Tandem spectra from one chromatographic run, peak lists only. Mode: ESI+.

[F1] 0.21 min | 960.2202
288.9071	5
299.0503	5
337.1182	5
337.1645	5
339.1825	100
340.1870	6
341.1491	4
341.1986	53
342.2026	7
343.2060	4
357.1976	9
358.1949	8
596.9872	4
622.0295	30
623.0208	4
644.0062	90
645.0080	8
720.6898	6

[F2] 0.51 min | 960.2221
221.0709	4
339.1826	50
340.1827	7
341.1978	38
342.2054	11
343.2079	6
357.1960	8
358.2072	3
359.0199	3
622.0255	3
644.0125	100
645.0104	8
646.0318	2

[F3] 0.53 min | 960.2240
299.0479	5
337.1643	4
339.1836	72
340.1855	20
341.1975	44
342.2059	6
343.2169	5
355.0608	3
357.1923	10
358.1970	3
622.0247	10
644.0113	100
645.0153	21

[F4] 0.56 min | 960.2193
339.1830	65
339.2795	2
340.1914	12
341.1994	33
342.1996	6
343.2119	4
357.1918	12
622.0190	3
644.0082	100
645.0179	15

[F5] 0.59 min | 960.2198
337.1695	4
339.1851	51
340.1873	16
341.1974	55
342.2051	8
357.1928	24
358.1958	6
359.0253	6
498.8708	3
622.0065	4
622.0393	5
644.0100	100
645.0199	13
801.0477	3

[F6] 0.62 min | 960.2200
225.0241	3
337.1531	3
339.1826	64
340.1873	12
341.1985	29
342.2010	10
343.2125	7
357.1945	9
358.1975	2
644.0107	100
645.0162	15

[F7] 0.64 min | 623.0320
269.9232	4
289.9319	5
331.9448	10
351.9508	6
373.9564	4
393.9631	19
413.9709	11
415.9661	11
455.9824	17
457.9803	5
475.9898	19
477.9855	33
478.9864	4
540.0039	86
541.0053	8
558.0145	28
623.0318	100

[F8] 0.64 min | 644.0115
167.1751	6
327.2213	8
341.1973	6
540.0091	7
602.0254	35
603.0214	6
622.0282	10
644.0115	100

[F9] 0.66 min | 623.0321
269.9239	4
289.9312	6
331.9437	9
351.9510	7
393.9636	16
395.9582	4
413.9708	11
415.9663	11
455.9830	15
457.9803	6
475.9905	18
477.9851	30
478.9832	4
540.0043	85
541.0058	9
558.0151	26
623.0317	100

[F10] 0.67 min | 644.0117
327.2273	7
373.1823	7
426.9033	5
486.8070	6
498.4782	6
518.0009	6
602.0207	49
622.0206	11
644.0115	100

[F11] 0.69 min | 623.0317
269.9232	4
289.9319	5
331.9437	11
351.9506	6
373.9559	4
393.9634	19
413.9708	13
415.9658	11
455.9823	16
457.9794	6
475.9898	18
477.9853	33
540.0040	83
541.0063	9
558.0155	29
623.0313	100

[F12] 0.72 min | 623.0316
269.9239	5
289.9303	7
290.9141	4
331.9434	9
351.9508	6
353.9465	4
393.9632	17
413.9702	11
415.9655	12
455.9819	17
457.9773	5
475.9890	19
477.9851	32
478.9853	4
540.0035	90
541.0056	11
558.0154	31
623.0317	100

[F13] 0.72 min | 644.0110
254.9138	5
325.2000	8
339.1843	5
341.1975	9
356.3585	5
448.8050	5
508.3130	5
544.2169	5
595.1227	5
602.0171	41
622.0256	6
644.0098	100

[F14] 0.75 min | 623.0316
269.9243	4
289.9308	6
290.9161	4
331.9441	10
333.9377	4
351.9518	8
353.9468	4
393.9632	20
413.9698	12
415.9652	12
455.9821	17
457.9781	5
475.9895	19
477.9844	34
540.0037	86
541.0057	10
558.0159	27
623.0307	100

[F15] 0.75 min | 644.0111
327.2181	7
329.2394	4
453.9927	5
484.9031	5
522.0090	8
539.9871	4
562.0174	5
602.0143	47
603.0328	7
622.0257	7
639.9724	6
644.0114	100

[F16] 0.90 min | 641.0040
288.9171	11
325.2057	18
327.2167	16
339.1850	16
582.0133	16
602.0228	100
603.0196	11
622.0253	25

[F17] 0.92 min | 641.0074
323.1855	14
325.2078	20
327.2150	17
339.9518	13
341.1864	14
526.8756	14
546.8756	12
592.7571	13
602.0261	100
603.0301	37
622.0319	45

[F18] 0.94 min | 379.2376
109.0757	4
115.9366	5
130.9775	11
148.9863	4
167.0030	5
177.0732	4
204.8678	3
211.0029	3
224.9197	4
311.1803	4
320.8938	4
331.2025	4
339.1829	50
340.1804	10
357.1988	9
358.1962	3
377.2217	16
379.2379	100

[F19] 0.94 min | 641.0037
325.2045	28
339.1800	30
447.4727	12
520.0060	16
602.0225	100
603.0192	13
622.0234	32
638.1440	11

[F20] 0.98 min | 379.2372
97.9625	6
130.9752	7
133.9451	7
188.8994	11
222.8795	5
228.9572	5
242.9146	6
250.9560	6
339.1862	68
340.1875	21
341.1993	7
357.1960	13
358.1970	7
377.2164	16
379.2391	100

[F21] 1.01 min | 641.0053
288.9089	24
311.1017	10
325.2043	17
341.1982	12
343.2164	10
412.0262	11
464.7547	14
482.8760	16
519.0051	10
582.0238	11
602.0217	100
603.0235	31
622.0344	37
641.0045	22

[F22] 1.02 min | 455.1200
168.0830	4
169.0809	3
226.1266	17
227.1331	8
241.1546	3
242.1399	4
243.1405	4
244.1362	4
284.1608	4
301.1938	4
319.2032	100
320.2051	25
322.0695	4
337.2156	5
338.2233	2
355.1791	9
399.1318	3
401.1298	3

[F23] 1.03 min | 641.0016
270.0320	8
325.1987	10
339.1833	11
517.9830	8
602.0220	100
603.0171	12
622.0352	25
641.0094	10

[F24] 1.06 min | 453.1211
114.0774	7
137.1093	5
168.0796	6
226.1242	13
301.1917	7
313.1908	6
317.1917	8
319.2005	100
320.2034	13
331.2003	6
337.2071	10
338.1716	6
355.1841	8
365.9261	6
385.0019	6
401.1284	6

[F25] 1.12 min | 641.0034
224.9262	10
323.1798	9
339.1858	13
341.1960	11
486.4812	9
540.0023	16
562.0057	12
582.0094	16
602.0224	100
603.0280	20
622.0358	16

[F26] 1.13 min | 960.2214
339.1827	49
340.1842	6
341.1962	36
342.2016	5
343.2180	9
357.1949	17
644.0095	100
645.0146	19
646.0110	4
793.6740	3
817.7550	2

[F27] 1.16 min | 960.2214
299.0487	4
339.1829	62
340.1870	18
341.1983	34
342.2052	7
343.1815	4
343.2118	6
357.1939	9
358.1949	3
457.0090	3
563.4091	4
622.0401	4
644.0120	100
645.0148	14
662.8315	3

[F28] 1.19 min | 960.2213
339.1827	63
340.1842	16
341.2009	35
342.2022	9
355.1833	3
357.1945	11
358.2027	4
622.0228	6
644.0115	100
645.0139	16
646.0157	3

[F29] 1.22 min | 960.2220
158.9461	3
339.1835	63
340.1858	23
341.1979	43
342.2006	6
343.1832	4
358.1975	5
622.0344	5
644.0104	100
645.0118	13
705.9734	3

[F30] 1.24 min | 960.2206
221.0629	3
339.1850	61
340.1878	12
341.1993	51
342.2007	7
343.2142	7
357.1947	10
488.8705	3
622.0325	4
644.0097	100
645.0140	11
668.8896	4
747.8841	3
807.4366	3

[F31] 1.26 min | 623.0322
269.9236	4
289.9304	6
290.9152	4
329.9475	4
331.9429	10
351.9513	8
393.9635	21
395.9597	4
413.9702	12
415.9667	12
455.9829	18
457.9794	6
475.9904	19
477.9857	35
540.0038	87
541.0058	10
558.0140	27
623.0315	100

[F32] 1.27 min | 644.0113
214.9923	5
325.2019	6
348.3373	6
371.9648	5
602.0200	48
603.0308	6
622.0353	12
644.0110	100

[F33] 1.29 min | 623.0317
289.9312	6
331.9433	10
333.9395	4
351.9515	8
353.9484	5
373.9563	4
393.9640	19
395.9600	4
413.9701	11
415.9655	12
455.9818	17
457.9785	4
475.9904	20
477.9855	32
540.0043	86
541.0057	9
558.0154	29
623.0319	100

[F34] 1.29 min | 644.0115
327.2194	7
353.1754	5
392.8420	5
405.8288	7
582.0184	5
602.0201	42
603.0179	7
644.0132	100

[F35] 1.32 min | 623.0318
269.9233	4
289.9301	7
331.9442	10
333.9388	4
351.9503	7
393.9640	19
395.9606	4
413.9702	12
415.9667	12
455.9821	17
457.9761	4
475.9889	19
477.9853	32
478.9828	5
540.0033	84
541.0072	9
558.0150	30
623.0313	100

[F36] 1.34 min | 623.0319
289.9309	5
290.9168	4
291.9270	4
331.9430	10
351.9527	7
353.9472	4
373.9561	4
393.9630	20
413.9713	13
415.9669	12
455.9827	17
457.9789	5
475.9897	20
477.9855	33
540.0042	87
541.0076	10
558.0150	29
623.0321	100

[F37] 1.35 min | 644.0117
339.1818	8
343.1979	5
392.8751	5
562.0020	9
602.0186	40
622.0219	6
644.0103	100

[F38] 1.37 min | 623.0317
269.9227	4
289.9317	6
290.9157	4
331.9444	9
351.9506	8
373.9570	4
393.9638	20
395.9590	4
413.9701	12
415.9658	11
455.9820	18
457.9785	6
475.9893	19
477.9853	33
540.0043	84
541.0063	9
558.0163	26
623.0320	100

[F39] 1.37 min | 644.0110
325.2071	6
326.2239	6
327.2200	6
341.2032	5
344.2287	6
455.9817	6
506.8313	5
539.9998	5
602.0280	19
603.0319	9
644.0119	100

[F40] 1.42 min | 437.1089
241.1538	12
242.1414	23
277.1312	10
278.1185	32
280.1196	11
284.1629	27
301.1911	68
302.1924	15
319.2024	12
320.1409	26
322.1389	8
337.1701	100
338.1706	18
339.1660	36
355.1784	8
360.0444	9
419.0955	20
437.1102	10

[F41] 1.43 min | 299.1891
97.0362	8
105.0414	9
107.0610	12
119.0590	7
135.0946	13
143.0629	6
149.0735	10
158.9017	9
171.0589	8
173.1091	7
175.0899	9
176.9208	7
177.0734	9
177.1075	7
183.0953	8
210.1671	9
279.2352	8
297.2432	100

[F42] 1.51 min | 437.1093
236.0683	13
241.1535	18
242.1398	25
277.1340	9
278.1189	37
279.1263	15
280.1152	10
284.1636	17
301.1915	92
302.1950	18
303.2064	10
320.1404	27
337.1698	100
338.1728	19
339.1668	30
355.1789	9
360.0465	10
419.0979	11

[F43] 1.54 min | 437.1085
236.0670	13
241.1552	10
242.1403	25
277.1325	11
278.1177	38
279.1215	13
280.1128	12
284.1651	23
301.1906	78
302.1933	19
303.2047	17
320.1409	23
337.1696	100
338.1727	16
339.1663	38
340.1689	9
360.0479	10
419.1017	10

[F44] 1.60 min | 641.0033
307.9833	13
323.1882	15
324.1919	17
325.2058	19
327.1842	15
327.2176	24
432.4401	14
455.9840	19
602.0207	100
603.0297	21
622.0284	34
639.1438	17

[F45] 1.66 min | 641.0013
280.9615	10
325.2109	12
602.0221	100
603.0313	15
622.0280	14
641.0049	12

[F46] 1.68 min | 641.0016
325.2005	11
327.2164	13
340.1818	12
355.1768	13
389.1857	11
582.0298	17
602.0189	100
603.0183	20
622.0200	24

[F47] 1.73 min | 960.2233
158.9417	5
337.1701	4
339.1825	63
340.1901	14
341.1985	45
342.2000	8
343.2198	5
357.1931	11
644.0099	100
645.0121	20
646.0276	6
847.3576	3

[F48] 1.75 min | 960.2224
80.9185	4
239.0778	3
339.1842	69
340.1857	14
341.2002	35
342.1986	10
343.2152	6
357.1941	17
358.1960	6
644.0135	100
645.0152	12

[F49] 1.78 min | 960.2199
158.9406	5
339.1836	79
339.2757	3
340.1902	19
340.2799	3
341.1990	31
342.2006	7
343.2083	4
357.1922	17
364.9870	3
644.0127	100
645.0167	15
646.0121	4
746.7112	3

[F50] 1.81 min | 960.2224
158.9428	3
337.1706	6
339.1843	72
340.1834	9
341.1976	54
342.1723	4
342.2022	12
343.2119	7
357.1928	14
358.1986	6
499.8329	4
622.0281	4
644.0082	100
645.0153	18

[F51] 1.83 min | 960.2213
339.1837	52
340.1839	17
341.1988	43
342.2050	8
343.2131	6
357.1978	16
622.0301	4
644.0135	100
645.0041	12
646.0157	5
788.6641	3

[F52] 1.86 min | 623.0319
289.9306	4
331.9448	9
351.9514	8
353.9472	4
373.9565	4
393.9640	19
413.9697	13
415.9649	11
455.9818	17
457.9781	5
475.9896	19
477.9843	33
478.9800	4
540.0039	81
541.0068	9
558.0142	29
623.0319	100

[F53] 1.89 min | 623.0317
287.9352	4
289.9309	6
329.9483	4
331.9441	10
351.9496	7
393.9620	19
395.9608	4
413.9710	12
415.9670	12
455.9825	17
457.9769	5
475.9885	17
477.9851	37
478.9837	4
540.0043	84
541.0089	10
558.0154	28
623.0319	100

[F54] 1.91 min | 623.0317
269.9241	4
289.9308	7
331.9453	11
351.9506	8
393.9639	21
395.9580	4
413.9712	12
415.9669	13
455.9832	16
457.9792	5
475.9899	19
477.9854	35
478.9856	4
540.0042	86
541.0071	10
558.0153	31
623.0316	100

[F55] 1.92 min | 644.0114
325.2029	6
327.2108	5
539.9913	5
542.0104	5
582.0120	7
602.0178	27
637.9609	6
644.0112	100

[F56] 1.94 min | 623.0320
289.9318	5
290.9167	4
331.9440	10
333.9401	4
351.9501	6
353.9458	4
393.9638	18
413.9706	12
415.9662	12
455.9823	17
457.9802	5
475.9901	17
477.9853	33
540.0037	83
541.0070	9
558.0148	28
623.0316	100

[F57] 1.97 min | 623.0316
289.9307	6
291.9260	4
331.9436	10
351.9510	6
353.9468	4
393.9628	20
413.9706	11
415.9653	12
455.9830	17
457.9801	5
475.9902	19
477.9855	32
540.0034	86
541.0060	10
558.0145	30
623.0311	100

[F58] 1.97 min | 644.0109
325.2077	5
327.2195	10
341.1995	6
419.1127	5
458.9615	6
523.0966	5
602.0237	43
622.0201	5
644.0082	100

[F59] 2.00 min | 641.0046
323.1786	11
341.1906	10
427.2001	22
518.0068	14
582.0333	9
602.0215	100
603.0349	14
622.0334	12
641.0063	10

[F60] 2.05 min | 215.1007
68.0173	3
77.0068	3
79.0246	8
94.0008	47
95.0055	2
103.0264	10
105.0427	100
106.0444	5

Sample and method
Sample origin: Cyanobacteria
Acquired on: maXis
Study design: Cyanobacteria crude extracts and solid-phase extraction (SPE) fractions were analysed by LC-MS/MS for molecular networking. The runs include extracts, fractions, pooled QC and methanol blanks, with no designed comparison between conditions.
Method: C18 reversed phase, ESI, maXis Q-TOF
Data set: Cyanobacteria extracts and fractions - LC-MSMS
